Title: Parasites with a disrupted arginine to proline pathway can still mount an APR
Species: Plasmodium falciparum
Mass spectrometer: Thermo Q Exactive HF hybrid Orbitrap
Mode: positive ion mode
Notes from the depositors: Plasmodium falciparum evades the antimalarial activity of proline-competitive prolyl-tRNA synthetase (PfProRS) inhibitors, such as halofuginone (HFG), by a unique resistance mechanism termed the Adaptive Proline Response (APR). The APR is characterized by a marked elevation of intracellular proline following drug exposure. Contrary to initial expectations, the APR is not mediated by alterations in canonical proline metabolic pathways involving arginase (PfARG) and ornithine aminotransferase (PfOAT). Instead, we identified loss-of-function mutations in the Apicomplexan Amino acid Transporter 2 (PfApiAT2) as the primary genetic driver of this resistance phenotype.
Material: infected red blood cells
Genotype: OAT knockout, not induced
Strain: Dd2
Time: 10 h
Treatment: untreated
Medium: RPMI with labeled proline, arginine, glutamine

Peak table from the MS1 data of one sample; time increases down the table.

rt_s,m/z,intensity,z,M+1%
312,627.534,1.0e6,1,44
312,339.289,9.4e5,1,22
312,573.487,8.8e5,1,41
312,775.547,7.9e5,1,48
312,549.488,5.8e5,1,37
312,591.534,5.7e5,1,45
312,788.542,5.4e5,1,47
312,467.373,5.4e5,1,33
312,589.519,4.7e5,1,45
312,597.487,4.6e5,1,47
312,794.591,4.2e5,1,48
313,466.175,1.0e6,1,20
313,749.531,7.9e5,1,47
313,764.542,6.9e5,1,44
313,493.388,5.8e5,1,28
313,773.531,4.5e5,1,42
313,563.503,3.8e5,1,37
313,771.515,3.5e5,1,51
313,74.096,5.6e5,-,-
314,172.133,4.7e5,-,-
314,158.027,1.7e6,-,-
314,216.085,9.2e5,-,-
315,137.046,1.4e6,-,-
315,268.104,9.6e5,1,13
315,172.133,5.6e5,-,-
315,186.222,2.1e6,-,-
315,250.988,1.1e6,-,-
315,279.093,9.9e5,-,-
316,100.076,2.5e6,-,-
316,283.175,2.2e6,1,13
316,250.987,1.1e6,-,-
316,216.085,9.5e5,-,-
316,102.128,7.9e5,-,-
316,616.175,7.4e5,-,-
316,118.065,6.7e5,-,-
316,505.389,4.7e5,2,64
316,300.201,3.3e6,-,-
317,102.128,8.4e5,-,-
317,301.204,4.0e5,-,-
317,176.961,3.5e5,-,-
318,100.076,2.7e6,-,-
318,158.027,1.7e6,-,-
319,197.173,3.8e5,-,-
319,186.222,1.5e6,-,-
319,172.133,5.4e5,-,-
320,100.076,2.5e6,-,-
320,279.093,1.1e6,-,-
320,269.976,4.2e5,-,-
322,195.088,1.0e6,-,-
322,102.128,8.5e5,-,-
322,279.093,1.1e6,-,-
322,197.173,3.7e5,-,-
322,158.027,1.7e6,-,-
322,216.085,1.1e6,-,-
323,100.076,2.9e6,-,-
323,102.128,8.0e5,-,-
323,172.133,7.0e5,-,-
324,196.170,2.8e6,-,-
324,118.065,7.6e5,-,-
324,100.076,2.9e6,-,-
324,186.222,1.1e6,-,-
325,158.027,1.9e6,-,-
325,100.076,3.1e6,-,-
325,527.402,6.6e5,2,54
325,197.173,4.0e5,-,-
326,216.085,1.1e6,-,-
326,250.987,1.8e6,-,-
327,190.050,4.2e5,1,11
328,74.096,1.4e6,-,-
329,158.027,1.9e6,-,-
329,250.987,2.0e6,-,-
329,195.088,1.1e6,1,9
329,284.098,6.7e5,1,13
330,101.071,3.9e5,-,-
330,279.093,1.1e6,-,-
330,296.045,7.8e5,-,-
330,250.987,2.0e6,1,3
330,158.027,1.7e6,-,-
330,172.133,1.1e6,1,11
330,80.948,4.1e5,-,-
331,153.077,3.5e5,-,-
331,216.085,1.1e6,-,-
331,100.076,3.0e6,-,-
331,118.065,7.2e5,-,-
332,100.076,3.0e6,-,-
332,152.057,1.1e6,-,-
332,216.085,1.0e6,-,-
332,186.222,7.3e5,-,-
333,196.170,3.0e6,1,14
333,549.416,6.7e5,2,54
333,158.027,1.6e6,-,-
333,118.065,7.6e5,-,-
333,100.076,3.0e6,1,6
333,776.557,1.6e6,1,49
333,774.541,8.1e5,1,49
334,780.588,1.8e6,1,50
334,778.573,1.6e6,1,52
334,141.000,6.7e5,-,-
335,754.563,7.2e5,1,20
335,100.076,2.5e6,-,-
335,196.169,2.9e6,-,-
335,750.541,2.7e6,1,49
335,748.525,1.3e6,1,44
335,195.088,8.9e5,-,-
335,327.201,5.4e5,1,20
336,158.027,1.8e6,-,-
336,102.128,7.6e5,-,-
336,118.065,7.4e5,-,-
336,724.526,3.4e6,1,44
336,196.170,2.9e6,-,-
336,100.076,2.8e6,-,-
336,216.085,1.1e6,-,-
336,141.000,6.8e5,-,-
336,790.536,6.5e5,1,51
337,344.227,3.2e6,1,15
337,792.552,1.1e6,1,54
337,769.555,2.0e6,-,-
337,794.568,1.0e6,1,51
338,124.087,3.4e6,-,-
338,196.170,2.7e6,-,-
338,100.076,2.7e6,-,-
338,764.520,2.8e6,1,45
338,730.574,4.3e5,1,53
338,728.558,4.2e5,1,42
339,754.573,3.6e5,1,52
340,738.506,3.3e6,1,44
340,195.088,8.3e5,-,-
340,770.562,4.9e5,1,57
340,726.543,4.1e5,1,52
340,702.542,7.2e5,1,44
341,100.076,2.6e6,-,-
341,136.062,1.3e6,1,6
341,571.428,5.4e5,2,73
341,216.085,8.9e5,-,-
342,152.057,1.0e6,-,-
342,197.173,3.8e5,1,10
342,730.537,3.7e5,1,50
342,732.553,6.9e5,1,46
343,124.087,2.9e6,-,-
343,79.836,4.4e5,-,-
343,100.076,2.3e6,-,-
343,216.085,9.0e5,-,-
343,158.027,1.7e6,-,-
343,304.299,5.7e5,1,28
344,100.076,2.6e6,-,-
344,79.837,4.2e5,-,-
344,714.506,3.3e6,1,39
344,704.521,9.4e5,1,45
345,690.505,2.8e6,1,42
345,688.490,6.1e5,1,37
346,197.173,3.8e5,-,-
346,692.522,9.5e5,1,42
347,100.076,2.6e6,-,-
347,141.000,5.4e5,-,-
347,339.289,4.4e5,1,23
347,100.076,2.6e6,-,-
348,158.027,1.7e6,-,-
348,216.085,9.5e5,-,-
348,788.542,1.6e6,1,46
348,346.310,1.6e6,1,24
348,332.330,9.4e5,1,23
348,786.526,6.0e5,1,49
348,228.268,5.5e5,1,17
348,593.441,4.6e5,2,60
349,197.173,3.7e5,-,-
349,186.221,5.9e5,-,-
349,791.561,4.6e5,1,22
350,141.000,6.0e5,-,-
350,100.076,2.8e6,-,-
350,790.558,9.3e5,-,-
350,358.367,3.1e6,1,24
350,124.087,3.0e6,-,-
350,279.093,1.1e6,-,-
350,186.222,6.4e5,-,-
351,299.161,9.8e5,1,15
351,762.526,7.7e5,1,44
351,286.310,6.1e5,-,-
351,732.553,4.3e5,1,44
351,304.299,1.4e6,1,22
351,244.263,9.4e5,-,-
351,195.088,8.4e5,-,-
351,118.065,6.7e5,-,-
351,197.173,3.6e5,-,-
352,124.087,2.8e6,-,-
352,186.222,5.3e5,-,-
352,195.088,9.4e5,-,-
352,197.173,3.9e5,-,-
353,242.284,1.1e6,1,21
353,200.237,5.9e5,-,-
353,158.027,1.6e6,-,-
354,124.087,3.0e6,-,-
354,100.076,3.0e6,-,-
354,388.253,2.5e6,1,18
354,244.263,1.9e6,1,15
354,340.393,9.5e5,-,-
354,102.128,9.4e5,-,-
354,172.133,7.9e5,-,-
354,330.336,7.8e5,1,23
354,198.128,5.4e5,1,13
354,195.088,9.3e5,-,-
354,197.173,4.0e5,-,-
355,258.279,3.3e6,1,16
355,330.299,6.2e5,1,25
355,118.065,6.3e5,-,-
356,100.076,2.8e6,-,-
356,312.362,2.2e6,1,22
357,615.454,4.2e5,-,-
357,197.173,3.8e5,-,-
357,216.085,9.6e5,-,-
357,100.075,3.0e6,-,-
357,158.027,1.5e6,-,-
358,302.305,2.1e6,1,19
358,318.278,1.5e6,1,23
358,304.284,5.2e5,-,-
358,196.170,3.1e6,-,-
358,124.087,2.7e6,-,-
358,130.159,2.5e6,-,-
358,348.325,1.7e6,1,23
358,202.216,9.4e5,1,12
358,102.128,9.3e5,-,-
358,231.170,4.9e5,-,-
359,430.388,5.7e5,-,-
359,272.294,5.3e5,-,-
359,101.071,3.5e5,-,-
360,182.190,4.8e5,-,-
360,100.076,3.0e6,-,-
360,158.027,1.8e6,-,-
360,284.331,1.9e6,1,18
360,74.096,1.2e6,-,-
360,172.133,7.8e5,-,-
360,169.076,3.9e5,1,19
361,124.087,2.6e6,-,-
361,131.162,1.8e6,-,-
361,217.154,1.2e6,1,11
361,608.392,9.7e5,1,34
361,172.133,6.6e5,-,-
362,118.065,6.6e5,-,-
362,141.000,6.1e5,-,-
363,131.162,2.3e6,1,4
363,244.263,1.6e6,1,16
363,195.088,9.9e5,-,-
363,402.357,8.8e5,1,23
363,172.133,6.7e5,-,-
363,332.315,4.2e5,1,19
363,320.258,5.1e5,1,28
363,637.467,4.8e5,2,66
364,102.128,9.1e5,-,-
364,118.065,6.2e5,-,-
364,112.051,5.2e5,-,-
364,124.087,2.4e6,-,-
365,100.076,3.0e6,-,-
365,74.096,1.0e6,-,-
365,320.294,2.1e6,1,21
365,558.318,1.5e6,1,30
365,112.051,1.1e6,-,-
365,102.128,9.3e5,-,-
365,187.144,5.2e5,1,10
366,266.074,1.6e6,-,-
366,118.065,6.4e5,-,-
366,141.000,5.6e5,-,-
366,124.087,2.4e6,-,-
367,196.170,3.1e6,1,14
367,556.303,7.5e5,1,30
367,554.287,6.1e5,1,30
367,124.087,2.4e6,-,-
367,112.051,1.3e6,-,-
367,244.092,1.0e6,1,10
367,102.128,9.0e5,-,-
367,172.133,6.8e5,-,-
368,279.093,1.0e6,-,-
368,195.088,9.5e5,-,-
368,306.242,9.0e5,1,22
368,118.065,6.3e5,-,-
368,432.280,1.5e6,-,-
368,508.303,9.6e5,1,25
369,158.027,1.7e6,-,-
369,141.000,6.1e5,-,-
369,187.225,2.8e6,-,-
369,131.162,6.4e5,-,-
370,172.133,6.7e5,-,-
370,203.139,2.1e6,1,10
370,228.268,7.2e5,1,17
371,187.225,2.6e6,-,-
372,365.105,9.4e5,1,15
372,194.115,4.7e5,-,-
372,250.079,4.6e5,1,10
373,158.027,1.5e6,-,-
373,100.076,2.8e6,-,-
373,112.051,2.2e6,1,4
373,144.982,6.2e5,-,-
374,74.096,1.2e6,-,-
374,197.173,4.0e5,-,-
374,100.076,3.0e6,-,-
374,124.087,2.3e6,-,-
374,292.226,1.2e6,1,19
374,195.088,8.8e5,-,-
375,187.144,4.4e5,-,-
375,112.051,1.2e6,-,-
375,197.173,4.0e5,-,-
376,100.076,2.9e6,-,-
376,141.000,5.2e5,-,-
376,118.065,6.2e5,-,-
377,144.982,3.1e6,1,5
377,100.076,2.9e6,-,-
377,369.383,6.8e5,1,24
377,146.980,1.4e6,-,-
378,195.088,8.8e5,-,-
378,197.173,3.9e5,1,10
378,158.027,1.3e6,-,-
379,127.073,8.2e5,1,4
380,124.087,2.1e6,-,-
380,235.180,1.5e6,1,16
380,195.088,8.6e5,-,-
381,158.027,1.3e6,-,-
381,170.081,1.2e6,-,-
381,127.073,4.8e5,-,-
382,165.113,4.4e5,-,-
382,502.292,3.9e5,1,29
382,187.225,2.1e6,-,-
382,124.087,2.1e6,-,-
382,144.982,1.6e6,-,-
382,170.081,1.3e6,1,10
382,197.173,3.9e5,-,-
383,100.076,2.9e6,1,6
383,278.211,1.5e6,1,18
383,236.114,9.7e5,1,10
383,476.306,9.6e5,1,20
383,197.173,3.9e5,-,-
383,100.076,2.9e6,-,-
383,158.027,1.4e6,-,-
384,124.087,2.2e6,-,-
384,146.980,6.6e5,-,-
385,251.175,4.4e5,-,-
386,124.087,2.1e6,-,-
386,100.076,2.8e6,-,-
386,158.027,1.3e6,-,-
387,100.076,2.8e6,-,-
387,195.088,8.3e5,-,-
387,171.149,3.6e5,-,-
387,146.980,5.7e5,-,-
387,197.173,3.9e5,-,-
387,139.123,3.7e5,-,-
388,158.027,1.4e6,-,-
388,143.118,9.0e5,-,-
388,194.115,5.9e5,-,-
388,203.052,4.6e5,1,7
388,146.980,5.7e5,-,-
389,124.087,2.3e6,-,-
389,187.225,1.8e6,-,-
389,124.087,2.3e6,-,-
389,158.027,1.3e6,-,-
389,156.138,3.5e5,-,-
390,141.000,5.1e5,-,-
390,118.065,5.5e5,-,-
391,139.123,6.5e5,1,10
391,146.980,5.3e5,-,-
391,197.173,4.2e5,-,-
391,124.087,2.6e6,-,-
391,143.118,1.1e6,-,-
391,195.088,8.3e5,-,-
391,171.149,3.8e5,-,-
391,187.225,1.8e6,-,-
392,195.036,1.6e6,-,-
392,158.027,1.3e6,-,-
392,141.000,4.9e5,-,-
392,187.225,1.6e6,-,-
393,74.096,1.4e6,-,-
393,385.378,1.0e6,1,26
393,125.107,4.4e5,-,-
393,170.081,4.0e5,-,-
393,101.071,6.8e5,-,-
393,146.980,5.3e5,-,-
393,143.118,1.4e6,-,-
393,156.138,7.3e5,-,-
394,141.000,4.9e5,-,-
394,171.149,6.5e5,1,10
395,125.107,5.1e5,1,9
395,187.225,1.8e6,-,-
395,130.159,1.2e6,-,-
395,144.982,1.1e6,-,-
395,101.071,9.5e5,-,-
395,146.980,5.1e5,-,-
395,196.170,2.9e6,-,-
395,195.088,7.8e5,-,-
396,125.107,4.8e5,1,10
396,74.096,1.4e6,-,-
396,165.113,1.5e6,-,-
396,264.195,1.5e6,1,18
396,130.159,1.1e6,-,-
396,194.115,5.2e5,-,-
396,144.982,1.1e6,-,-
396,195.088,7.7e5,-,-
396,171.149,6.1e5,-,-
396,520.332,4.8e5,1,27
396,146.980,4.6e5,-,-
397,158.027,1.3e6,-,-
397,100.076,2.6e6,-,-
397,146.980,4.3e5,-,-
397,118.065,5.5e5,-,-
398,196.170,3.0e6,1,14
